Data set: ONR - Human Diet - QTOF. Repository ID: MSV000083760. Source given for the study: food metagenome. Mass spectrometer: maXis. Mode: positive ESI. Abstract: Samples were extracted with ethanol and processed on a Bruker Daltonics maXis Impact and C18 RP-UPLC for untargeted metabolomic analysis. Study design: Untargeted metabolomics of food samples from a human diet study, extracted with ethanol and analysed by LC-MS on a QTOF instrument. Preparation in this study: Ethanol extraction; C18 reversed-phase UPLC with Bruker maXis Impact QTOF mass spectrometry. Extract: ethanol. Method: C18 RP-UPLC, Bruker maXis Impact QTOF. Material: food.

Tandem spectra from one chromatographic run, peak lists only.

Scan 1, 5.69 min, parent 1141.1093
120.0797 158 / 159.1108 105 / 173.1279 316 / 187.1088 107 / 201.1237 362 / 212.1396 132 / 215.1389 219 / 226.1191 138 / 227.1041 294 / 245.1257 219 / 265.1524 94 / 284.1636 213 / 295.1370 122 / 302.1729 172 / 323.1714 484 / 324.1792 94 / 326.1701 281 / 392.1946 509 / 395.2269 248 / 397.2469 105 / 410.2021 271 / 411.2074 105 / 463.2645 98 / 491.2581 999 / 492.2591 327 / 509.2742 100 / 526.2739 146 / 543.3123 137 / 640.3680 981 / 641.3740 355 / 673.3351 132 / 735.3690 391 / 736.3793 98 / 806.4071 134 / 807.4059 110 / 1141.1044 101

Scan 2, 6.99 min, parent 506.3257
72.0795 191 / 95.0858 57 / 98.9846 52 / 104.1094 79 / 109.1028 56 / 124.9971 74 / 146.9816 40 / 155.0111 48 / 175.1457 51 / 177.1657 40 / 184.0728 587 / 185.0776 56 / 337.2725 999 / 338.2765 135 / 363.2869 190 / 364.2910 53

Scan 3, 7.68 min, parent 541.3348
104.1092 32 / 146.9806 28 / 283.2642 38 / 487.2781 165 / 541.3362 999

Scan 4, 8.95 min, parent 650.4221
184.0736 999 / 185.0766 52 / 647.4683 336 / 648.4728 168 / 650.4199 236

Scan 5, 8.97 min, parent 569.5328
95.0873 45 / 113.0809 47 / 117.0371 51 / 284.2984 100 / 310.3209 49 / 311.2944 50 / 313.2914 42 / 317.2563 69 / 331.3062 38 / 551.5214 268 / 552.5352 51 / 566.6403 43 / 569.5333 999

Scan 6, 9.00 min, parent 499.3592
184.0723 29 / 497.2802 30 / 499.3625 999

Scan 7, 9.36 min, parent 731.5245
86.0963 47 / 184.0727 999 / 731.5256 222

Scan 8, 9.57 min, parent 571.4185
181.0832 44 / 184.8883 37 / 283.2663 85 / 284.2950 111 / 311.2979 70 / 312.3205 43 / 381.1867 39 / 568.5684 180 / 569.5650 110 / 571.4196 999

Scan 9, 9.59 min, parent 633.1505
73.0457 11 / 184.8895 18 / 207.0327 11 / 223.0642 32 / 224.0667 18 / 225.0621 17 / 266.9979 10 / 268.0011 8 / 268.9969 11 / 281.0505 18 / 282.0518 15 / 283.0525 14 / 285.0094 12 / 286.0110 13 / 287.0019 17 / 299.0644 25 / 300.0620 15 / 301.0580 32 / 302.0569 8 / 343.0161 13 / 355.0704 30 / 356.0709 24 / 357.0686 59 / 358.0656 14 / 359.0407 9 / 361.0272 8 / 371.1063 7 / 373.0965 31 / 633.1490 999

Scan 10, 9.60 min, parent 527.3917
80.9480 30 / 184.8891 52 / 524.5931 28 / 527.3914 999

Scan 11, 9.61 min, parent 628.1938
73.0468 77 / 149.0410 44 / 167.0573 65 / 207.0372 71 / 223.0641 461 / 224.0637 109 / 225.0453 190 / 226.0601 39 / 239.0948 39 / 266.9998 158 / 281.0526 199 / 285.0110 345 / 286.0090 93 / 287.0056 54 / 297.0815 79 / 298.0863 37 / 299.0604 365 / 300.0618 112 / 301.0612 33 / 302.0602 28 / 305.0194 28 / 341.0104 73 / 342.0242 36 / 355.0690 999 / 356.0727 305 / 357.0720 188 / 358.0670 46 / 359.0275 192 / 360.0309 49 / 371.0991 173 / 373.1147 32 / 429.0921 69 / 430.0896 66 / 625.0283 129

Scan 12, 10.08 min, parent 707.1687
184.0725 7 / 203.0513 7 / 223.0662 21 / 224.0643 9 / 225.0446 11 / 225.0625 14 / 281.0536 8 / 282.0512 7 / 283.0504 10 / 284.8117 10 / 287.0043 8 / 298.0829 8 / 299.0619 29 / 301.0553 23 / 341.0210 11 / 343.0297 9 / 355.0708 25 / 356.0689 29 / 357.0667 56 / 358.0599 11 / 359.0239 13 / 359.0668 8 / 360.0296 10 / 361.0262 20 / 363.0229 8 / 372.1070 11 / 373.0975 8 / 429.1009 11 / 431.0853 25 / 432.0901 13 / 705.5068 8 / 707.1683 999

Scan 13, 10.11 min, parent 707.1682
184.0717 19 / 223.0623 58 / 225.0592 22 / 281.0520 14 / 285.0117 29 / 299.0591 13 / 300.0652 17 / 301.0638 14 / 342.0191 16 / 343.0110 21 / 355.0776 30 / 356.0674 35 / 357.0725 40 / 360.0291 22 / 431.0948 14 / 707.1674 999

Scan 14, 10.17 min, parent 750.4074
184.0749 484 / 185.0782 79 / 186.0789 69 / 284.8181 60 / 310.3130 40 / 606.5580 86 / 607.5508 70 / 693.3475 47 / 709.3824 999 / 710.3825 380 / 711.3846 526 / 712.3813 218 / 713.3782 50

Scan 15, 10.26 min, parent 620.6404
125.9906 22 / 204.9745 25 / 269.9382 48 / 287.9490 22 / 289.9424 62 / 290.9249 33 / 291.9402 30 / 311.9464 22 / 329.9608 26 / 331.9541 113 / 332.9438 21 / 333.9482 54 / 349.9685 33 / 351.9605 67 / 352.9482 22 / 353.9544 54 / 354.9393 21 / 371.9691 27 / 373.9672 32 / 391.9758 25 / 393.9721 208 / 395.9670 35 / 413.9778 125 / 415.9746 130 / 416.9636 22 / 455.9875 204 / 457.9840 62 / 475.9939 210 / 477.9891 441 / 478.9937 37 / 494.0111 22 / 540.0068 999 / 541.0117 123 / 558.0176 313 / 559.0216 38 / 602.0178 31

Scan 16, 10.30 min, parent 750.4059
184.0731 180 / 185.0776 36 / 186.0808 32 / 606.5584 42 / 607.5358 23 / 693.3426 25 / 709.2917 22 / 709.3800 999 / 710.3856 561 / 711.3795 624 / 712.3816 186 / 713.3867 38

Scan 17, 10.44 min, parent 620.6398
125.9915 27 / 269.9367 40 / 287.9468 29 / 289.9438 57 / 290.9277 34 / 291.9402 27 / 292.9208 22 / 309.9524 31 / 311.9471 36 / 329.9581 27 / 331.9554 108 / 333.9481 37 / 349.9659 24 / 351.9613 68 / 352.9477 33 / 353.9571 46 / 354.9409 29 / 373.9637 37 / 391.9723 23 / 393.9713 188 / 395.9671 25 / 411.9825 24 / 413.9779 127 / 414.9626 22 / 415.9726 112 / 455.9873 206 / 457.9833 67 / 475.9929 222 / 476.9938 22 / 477.9881 377 / 478.9917 48 / 494.0057 25 / 540.0066 999 / 541.0092 107 / 558.0160 328 / 559.0203 29

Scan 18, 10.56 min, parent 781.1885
149.0457 9 / 167.0555 11 / 184.0733 304 / 223.0623 36 / 224.0664 10 / 225.0597 22 / 227.0416 12 / 281.0512 19 / 282.0496 10 / 283.0494 13 / 285.0132 22 / 286.0108 16 / 287.0104 9 / 298.0791 11 / 299.0609 37 / 300.0644 14 / 301.0624 23 / 341.0175 17 / 342.0266 10 / 355.0696 67 / 356.0684 51 / 357.0681 79 / 358.0710 10 / 359.0240 22 / 359.0622 10 / 360.0310 18 / 361.0269 12 / 371.0985 26 / 372.1047 18 / 373.0964 20 / 389.3053 8 / 429.0865 21 / 430.0877 11 / 431.0817 20 / 432.0893 10 / 781.1865 999

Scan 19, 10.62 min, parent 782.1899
184.0733 999 / 185.0750 43 / 389.3038 25 / 599.5025 36 / 641.5823 24 / 782.1923 98

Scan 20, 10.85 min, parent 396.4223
79.0546 54 / 134.1006 57 / 200.2035 128 / 228.2354 91 / 229.2360 67 / 267.1234 57 / 394.3485 344 / 396.4210 999

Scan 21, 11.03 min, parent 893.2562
73.0457 48 / 149.0448 110 / 207.0315 50 / 221.0819 86 / 223.0648 159 / 225.0454 50 / 239.0961 113 / 267.0019 87 / 268.0018 68 / 281.0498 145 / 285.0113 159 / 297.0860 70 / 298.0836 51 / 299.0604 324 / 300.0635 108 / 301.0593 83 / 341.0186 178 / 342.0172 51 / 355.0701 999 / 356.0699 400 / 357.0685 229 / 358.0660 53 / 359.0299 283 / 360.0291 68 / 361.0288 73 / 371.1007 298 / 372.1014 174 / 373.0982 48 / 415.0370 84 / 417.0347 58 / 429.0890 331 / 430.0894 199 / 431.0845 72 / 445.1210 103 / 446.1188 87 / 503.1071 90

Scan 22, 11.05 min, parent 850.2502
73.0459 66 / 221.0821 54 / 223.0623 142 / 224.0645 99 / 281.0499 119 / 285.0140 105 / 299.0634 99 / 341.0179 57 / 342.0140 78 / 355.0718 999 / 356.0698 175 / 357.0716 231 / 358.0694 130 / 359.0286 107 / 360.0316 85 / 361.0234 93 / 371.1010 178 / 372.0996 76 / 373.0903 90 / 429.0895 227 / 430.0788 64 / 431.0900 73 / 445.1194 55 / 446.1202 80

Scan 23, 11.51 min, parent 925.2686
73.0470 51 / 149.0468 39 / 207.0330 29 / 221.0849 49 / 223.0641 217 / 224.0650 47 / 225.0423 83 / 239.0944 54 / 266.9989 54 / 281.0524 171 / 285.0085 126 / 297.0860 100 / 298.0818 40 / 299.0628 264 / 300.0598 40 / 341.0169 157 / 342.0263 58 / 355.0705 999 / 356.0707 338 / 357.0702 222 / 359.0299 361 / 360.0302 68 / 361.0298 56 / 362.0315 35 / 371.1028 522 / 372.1029 92 / 373.0978 138 / 415.0370 46 / 429.0890 492 / 430.0886 137 / 431.0860 111 / 445.1199 169 / 446.1182 69 / 447.1161 30 / 503.1188 38 / 603.5355 28

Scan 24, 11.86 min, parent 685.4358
685.4355 999

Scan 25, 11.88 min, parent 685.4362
685.4359 999

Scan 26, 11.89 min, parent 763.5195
101.0713 999 / 102.0744 109 / 184.0741 102 / 664.3186 67 / 761.2666 51

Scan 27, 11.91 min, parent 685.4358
685.4361 999

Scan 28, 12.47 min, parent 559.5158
158.9645 52 / 557.4392 83 / 559.5168 999

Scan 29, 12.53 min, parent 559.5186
90.9790 72 / 123.0417 49 / 158.9622 54 / 237.1135 55 / 295.1161 65 / 557.4501 67 / 559.5167 999

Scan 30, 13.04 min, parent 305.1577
91.0536 45 / 167.9918 52 / 303.1415 210 / 303.3091 84 / 305.1572 999

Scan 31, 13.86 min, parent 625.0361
393.9709 25 / 455.9884 21 / 475.9937 26 / 477.9891 44 / 540.0063 111 / 558.0172 34 / 622.0290 999 / 623.0319 180

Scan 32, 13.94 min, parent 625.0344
393.9719 24 / 455.9888 22 / 475.9944 26 / 477.9906 42 / 540.0065 106 / 558.0176 35 / 622.0291 999 / 623.0322 182

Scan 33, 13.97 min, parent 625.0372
393.9706 25 / 455.9875 20 / 475.9946 24 / 477.9893 41 / 540.0065 110 / 558.0164 37 / 622.0287 999 / 623.0323 173
